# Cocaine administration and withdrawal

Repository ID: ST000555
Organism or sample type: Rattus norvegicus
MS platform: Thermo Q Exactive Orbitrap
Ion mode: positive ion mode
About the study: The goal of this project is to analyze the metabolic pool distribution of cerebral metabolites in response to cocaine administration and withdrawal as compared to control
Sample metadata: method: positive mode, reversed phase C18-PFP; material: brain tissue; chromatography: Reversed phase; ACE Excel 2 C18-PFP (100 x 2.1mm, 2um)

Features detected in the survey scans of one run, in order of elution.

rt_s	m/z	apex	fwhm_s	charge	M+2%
334	921.6	8.7e4	2	1	-
334	775.9	7.1e4	2	-	-
334	442.1	6.9e4	2	-	-
334	857.1	6.8e4	1	-	-
334	330.2	6.7e4	6	-	-
334	443.4	5.0e4	7	-	-
334	879.4	5.0e4	3	-	-
334	270.4	1.1e5	2	-	-
334	843.6	8.8e4	2	-	-
334	677.8	7.1e4	2	-	-
334	317.3	6.9e4	2	-	-
334	359.3	6.5e4	5	-	-
334	753.8	6.5e4	4	1	-
334	981.1	6.3e4	2	-	-
334	314.7	5.8e4	3	-	-
334	638.2	5.2e4	4	-	-
334	661.6	4.4e4	3	-	-
334	308.5	4.2e4	3	-	-
334	864.1	3.8e4	6	-	-
334	708.2	3.1e4	3	-	-
335	958.6	1.0e5	2	-	-
335	636.2	9.4e4	2	1	-
335	658.7	5.7e4	2	-	-
335	696.8	4.3e4	5	-	-
335	615.5	3.6e4	6	-	-
335	662.1	3.6e4	3	-	-
335	897.5	3.5e4	2	-	-
335	660.2	3.8e4	2	-	-
335	649.7	3.5e4	2	-	-
335	676.7	3.4e4	4	-	-
335	833.6	3.2e4	8	-	-
335	780.4	1.2e5	4	1	23
335	727.5	3.6e4	5	-	-
335	639.1	3.5e4	2	-	-
336	830.4	9.4e4	4	1	-
336	405.4	9.0e4	2	-	-
336	614.4	8.2e4	4	-	-
336	406.5	6.0e4	2	-	-
336	510.4	4.4e4	3	-	-
336	908.6	3.4e4	2	-	-
